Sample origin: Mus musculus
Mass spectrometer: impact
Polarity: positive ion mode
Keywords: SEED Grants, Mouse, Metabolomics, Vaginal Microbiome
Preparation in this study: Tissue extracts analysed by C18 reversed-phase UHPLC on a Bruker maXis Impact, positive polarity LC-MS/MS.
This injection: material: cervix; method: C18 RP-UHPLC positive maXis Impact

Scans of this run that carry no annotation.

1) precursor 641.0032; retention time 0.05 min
#m/z, Intensität
455.9886, 4.3
518.0013, 7.3
562.0214, 4.3
582.0161, 6.2
602.0221, 100.0
603.0279, 12.4
622.0357, 4.4
641.0035, 7.0

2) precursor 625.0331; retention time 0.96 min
#m/z, Intensität
475.9930, 2.1
477.9889, 3.7
540.0066, 10.5
558.0160, 3.3
622.0295, 100.0
623.0326, 17.4

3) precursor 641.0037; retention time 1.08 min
#m/z, Intensität
455.9889, 4.9
540.0065, 6.8
541.0109, 4.2
582.0101, 8.5
602.0219, 100.0
603.0274, 18.4
604.0361, 4.8
622.0244, 7.7
637.9769, 8.5
641.0085, 9.6

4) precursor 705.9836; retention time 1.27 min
#m/z, Intensität
602.0222, 27.8
603.0226, 5.4
622.0276, 9.0
644.0116, 100.0
645.0219, 10.4
685.9836, 6.8
705.9815, 46.5

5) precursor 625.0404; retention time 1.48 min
#m/z, Intensität
475.9934, 2.1
477.9885, 3.6
540.0057, 10.2
558.0165, 3.5
622.0291, 100.0
623.0320, 16.9

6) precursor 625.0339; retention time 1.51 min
#m/z, Intensität
475.9933, 2.3
477.9887, 3.9
540.0059, 10.4
558.0164, 3.5
622.0292, 100.0
623.0317, 17.2

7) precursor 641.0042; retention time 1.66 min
#m/z, Intensität
393.9803, 5.1
518.0015, 5.4
540.0076, 11.2
562.0203, 4.5
582.0073, 9.7
602.0228, 100.0
603.0282, 15.1

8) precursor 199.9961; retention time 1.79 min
#m/z, Intensität
106.9893, 6.3
125.0048, 5.5
132.9633, 5.5
140.9560, 9.3
158.9694, 24.9
174.9760, 23.7
175.9707, 6.5
176.9799, 100.0
177.9759, 6.5
192.9805, 5.8
194.9899, 33.1

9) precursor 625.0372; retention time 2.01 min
#m/z, Intensität
475.9930, 2.3
477.9883, 3.9
540.0058, 10.5
558.0164, 3.8
622.0290, 100.0
623.0316, 17.3

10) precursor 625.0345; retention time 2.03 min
#m/z, Intensität
475.9930, 2.2
477.9888, 3.7
540.0064, 10.3
558.0172, 3.7
622.0295, 100.0
623.0327, 17.9

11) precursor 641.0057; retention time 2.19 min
#m/z, Intensität
518.0057, 6.2
540.0020, 4.9
542.0007, 6.3
582.0157, 16.3
602.0220, 100.0
603.0280, 19.7
622.0226, 5.2

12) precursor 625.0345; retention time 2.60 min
#m/z, Intensität
393.9701, 2.1
455.9866, 2.0
475.9921, 2.3
477.9888, 4.0
540.0054, 10.4
558.0160, 3.5
622.0292, 100.0
623.0318, 17.3

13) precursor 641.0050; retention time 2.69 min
#m/z, Intensität
393.9648, 6.7
518.0084, 5.7
540.0017, 6.5
562.0131, 9.6
582.0141, 7.7
602.0224, 100.0
603.0217, 14.2
622.0273, 4.4
637.9797, 5.8
640.9991, 6.7

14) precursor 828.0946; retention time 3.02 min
#m/z, Intensität
70.0671, 9.0
84.0815, 16.7
86.0982, 7.9
102.0545, 8.1
106.0476, 5.4
129.1016, 100.0
130.1029, 7.4
183.1500, 9.5
187.0671, 7.0
211.1402, 5.3
213.0858, 11.5
217.0828, 10.7
226.1192, 22.6
227.1217, 6.1
240.1348, 17.9
244.1285, 24.2
258.1048, 5.5
313.1897, 12.9
325.1838, 5.4
344.1295, 6.8
368.1923, 5.6
543.2754, 6.7
544.2042, 9.5
585.2500, 5.6
622.0342, 6.4
773.8971, 6.3
774.1479, 6.5
828.0898, 9.1

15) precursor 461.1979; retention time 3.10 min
#m/z, Intensität
459.1815, 14.6
461.1984, 100.0

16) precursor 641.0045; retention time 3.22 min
#m/z, Intensität
125.9935, 5.4
455.9875, 4.9
540.0047, 6.4
582.0269, 9.8
602.0240, 100.0
603.0234, 11.1
622.0325, 10.1
637.9689, 5.7

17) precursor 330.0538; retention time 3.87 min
#m/z, Intensität
92.0498, 46.1
93.0577, 15.2
108.0438, 53.4
127.0492, 17.6
140.0174, 9.3
154.0635, 16.7
155.0687, 7.8
156.0108, 50.7
156.0746, 100.0
157.0800, 11.9
170.0533, 13.8
177.0453, 7.7
200.0326, 7.0
202.0307, 9.2
212.0314, 13.9
214.0883, 12.7
217.0307, 7.1
218.0197, 15.2
230.0441, 23.3
230.0759, 8.2
231.9910, 7.5
238.0606, 14.1
245.1002, 13.0
248.0537, 18.7
250.0094, 9.4
305.0015, 8.3
306.0671, 8.5
311.0783, 32.4

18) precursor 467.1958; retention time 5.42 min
#m/z, Intensität
86.0985, 4.7
124.9996, 12.1
130.0658, 3.6
156.0756, 29.3
157.0788, 4.3
184.0728, 100.0
201.1519, 8.1
202.1063, 5.3
218.0202, 5.7
230.1481, 4.4
246.1485, 5.3
248.1622, 5.0
294.1124, 5.8
312.1222, 3.6
365.0912, 6.3
405.1554, 4.0
449.1946, 10.2
450.2006, 4.2
467.1936, 11.0

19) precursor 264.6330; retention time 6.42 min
#m/z, Intensität
86.0988, 11.1
104.1070, 58.1
112.9904, 20.2
118.9217, 16.2
124.9999, 18.8
131.0027, 29.4
136.9299, 23.6
139.0311, 7.6
149.0110, 16.7
154.9405, 41.9
162.9473, 16.2
166.0614, 6.2
172.9506, 29.1
180.9572, 26.2
184.0732, 100.0
190.9612, 32.7
198.9668, 28.5
208.9666, 5.4
210.9691, 11.9
216.9487, 5.6
216.9768, 24.5
217.9836, 7.5
228.9777, 17.7
258.0400, 6.2

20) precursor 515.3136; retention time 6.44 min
#m/z, Intensität
86.0972, 6.9
104.1070, 46.5
105.1103, 2.1
146.9813, 18.6
184.0727, 3.8
216.9780, 2.3
240.0974, 2.3
313.2729, 23.1
314.2747, 2.9
415.2213, 2.2
459.2477, 100.0
460.2516, 14.1
478.3294, 8.2
479.3308, 2.3
485.7790, 3.8
515.3152, 4.1

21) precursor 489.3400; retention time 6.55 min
#m/z, Intensität
184.0712, 11.1
269.2503, 3.9
419.1825, 4.7
437.1832, 4.3
489.3399, 100.0

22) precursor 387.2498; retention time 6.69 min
#m/z, Intensität
114.0920, 7.1
132.1016, 78.3
133.1051, 9.3
283.2622, 100.0
284.2677, 21.5
369.1633, 5.3
387.2486, 16.3

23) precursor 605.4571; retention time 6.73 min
#m/z, Intensität
93.0694, 10.3
95.0858, 11.4
105.0707, 10.3
107.0849, 14.4
119.0847, 16.0
131.0850, 26.1
143.0846, 12.4
145.1003, 11.4
147.1165, 9.3
149.0941, 9.9
155.0841, 9.6
157.1009, 11.5
169.0996, 11.3
175.1465, 12.8
183.1149, 10.6
184.0736, 17.0
189.1638, 9.1
201.1609, 9.2
241.1920, 9.2
303.2304, 23.8
329.2460, 9.9
341.2461, 9.3
477.3734, 13.5
478.3784, 9.2
493.3315, 10.1
569.4321, 9.1
587.4440, 10.9
605.4573, 100.0

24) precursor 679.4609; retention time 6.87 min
#m/z, Intensität
184.0727, 37.1
185.0783, 2.3
361.2116, 1.1
379.2058, 1.2
639.2758, 2.6
676.4048, 1.2
677.4484, 1.4
679.4612, 100.0

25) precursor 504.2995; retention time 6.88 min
#m/z, Intensität
71.0867, 2.6
85.1015, 2.6
102.0915, 10.0
120.9664, 12.1
146.9758, 3.1
164.0073, 10.5
184.0726, 10.6
195.0053, 3.5
222.0401, 3.3
283.1955, 5.1
283.2620, 100.0
284.2655, 24.6
285.2778, 5.0
339.2866, 7.6
341.3041, 38.2
342.3085, 7.8
367.2197, 5.7
380.3128, 5.0
443.1258, 3.1
459.2467, 5.6
460.2513, 3.4
461.2691, 15.0
504.3004, 34.5

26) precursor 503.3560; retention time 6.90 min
#m/z, Intensität
102.0904, 0.8
120.9669, 1.8
164.0083, 2.0
184.0725, 1.5
195.0011, 0.7
283.2630, 11.1
284.2716, 1.3
339.2863, 0.5
341.3057, 5.4
342.3071, 1.7
351.1859, 0.7
380.3093, 1.3
459.2483, 0.8
461.2645, 1.9
503.3551, 100.0

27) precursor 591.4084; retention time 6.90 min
#m/z, Intensität
155.0109, 0.9
184.0728, 10.9
185.0787, 1.0
240.0947, 1.0
477.2248, 0.9
591.4080, 100.0

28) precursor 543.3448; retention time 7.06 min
#m/z, Intensität
86.0975, 7.4
104.1073, 37.8
146.9814, 18.4
184.0727, 2.8
341.3047, 19.3
342.3066, 2.5
443.2533, 2.2
487.2801, 100.0
488.2825, 17.1
506.3585, 5.1
543.3461, 4.7

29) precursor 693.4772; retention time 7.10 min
#m/z, Intensität
184.0729, 38.4
185.0780, 2.5
311.2945, 6.9
341.3031, 1.5
487.2840, 1.3
513.3499, 1.1
690.4324, 1.8
693.4769, 100.0

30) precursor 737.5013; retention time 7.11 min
#m/z, Intensität
104.1075, 2.9
184.0724, 51.1
185.0792, 3.4
283.0182, 12.2
477.3191, 10.1
477.3628, 1.7
478.3132, 1.9
599.5043, 2.0
734.4309, 2.8
737.5029, 100.0

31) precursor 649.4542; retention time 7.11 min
#m/z, Intensität
86.0989, 1.2
125.0023, 1.2
184.0720, 56.2
185.0759, 3.2
286.9896, 1.4
463.3044, 1.6
509.3779, 1.4
646.4103, 2.4
647.4080, 1.8
649.4501, 100.0

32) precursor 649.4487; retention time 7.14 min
#m/z, Intensität
184.0724, 42.2
185.0752, 1.4
646.4096, 1.7
649.4509, 100.0

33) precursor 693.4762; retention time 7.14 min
#m/z, Intensität
125.0006, 2.2
184.0728, 100.0
185.0760, 8.7
311.2957, 12.2
511.3670, 2.2
693.4760, 75.9

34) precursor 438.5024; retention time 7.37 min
#m/z, Intensität
132.1011, 8.2
184.0717, 6.8
313.2715, 4.4
438.5027, 100.0

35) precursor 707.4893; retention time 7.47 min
#m/z, Intensität
184.0726, 27.7
185.0756, 1.1
311.2968, 0.6
504.2719, 1.0
705.5175, 0.6
707.4919, 100.0

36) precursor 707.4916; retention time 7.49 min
#m/z, Intensität
184.0726, 82.8
185.0760, 3.9
311.2972, 2.8
707.4916, 100.0

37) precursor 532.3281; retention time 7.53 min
#m/z, Intensität
102.0914, 10.2
142.0833, 2.1
146.9738, 2.0
222.0398, 2.8
311.2939, 100.0
312.2966, 18.0
408.3445, 5.2
409.3447, 2.1
532.3279, 34.0

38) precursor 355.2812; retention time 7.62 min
#m/z, Intensität
90.9775, 4.2
303.1816, 12.0
317.1800, 4.5
335.1913, 4.3
355.2814, 100.0

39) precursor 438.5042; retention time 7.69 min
#m/z, Intensität
98.9833, 3.1
155.0116, 6.9
184.0733, 7.8
341.3029, 12.8
342.3075, 3.3
438.5031, 100.0

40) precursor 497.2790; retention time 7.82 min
#m/z, Intensität
90.9780, 5.4
184.0732, 21.7
322.3471, 16.5
362.2543, 5.3
441.2153, 25.0
442.2193, 12.4
497.2807, 100.0

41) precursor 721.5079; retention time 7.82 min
#m/z, Intensität
184.0730, 90.1
185.0771, 5.2
282.2801, 3.0
542.4988, 2.8
666.4850, 3.9
719.4142, 2.1
721.5075, 100.0

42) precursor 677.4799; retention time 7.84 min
#m/z, Intensität
184.0726, 78.2
185.0758, 2.7
677.4819, 100.0

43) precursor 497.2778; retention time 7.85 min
#m/z, Intensität
158.9602, 4.8
184.0703, 15.7
441.2151, 24.8
497.2804, 100.0

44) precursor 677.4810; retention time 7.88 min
#m/z, Intensität
184.0723, 100.0
185.0762, 3.3
677.4829, 35.8

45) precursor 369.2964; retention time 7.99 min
#m/z, Intensität
311.2405, 3.2
311.2925, 30.0
312.2971, 8.8
369.2973, 100.0

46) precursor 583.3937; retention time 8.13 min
#m/z, Intensität
184.0702, 7.1
583.3930, 100.0

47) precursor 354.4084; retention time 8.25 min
#m/z, Intensität
86.0971, 10.0
95.0836, 3.5
98.9857, 2.9
124.9989, 17.4
184.0728, 100.0
185.0741, 6.4
264.2684, 43.2
265.2703, 10.0
354.4108, 62.2

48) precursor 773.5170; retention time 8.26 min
#m/z, Intensität
184.0730, 100.0
185.0755, 4.9
195.0013, 3.3
773.5178, 16.0

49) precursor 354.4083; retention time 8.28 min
#m/z, Intensität
82.0650, 5.4
86.0973, 10.8
95.0889, 3.6
98.9826, 3.5
124.9997, 21.7
130.1583, 4.6
184.0728, 100.0
185.0783, 4.8
242.2854, 4.6
264.2680, 72.5
265.2738, 12.3
354.4076, 90.6

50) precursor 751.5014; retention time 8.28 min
#m/z, Intensität
146.9810, 6.0
184.0725, 100.0
185.0760, 3.3
385.2729, 2.8
547.4693, 2.5
567.3987, 2.3
577.5208, 4.7
693.4483, 3.0
751.5026, 30.9

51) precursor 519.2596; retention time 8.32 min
#m/z, Intensität
184.0712, 2.5
216.9722, 2.9
264.2697, 2.6
362.2602, 3.8
363.1735, 2.5
371.2620, 12.0
459.2409, 2.4
517.3758, 6.7
519.2615, 100.0
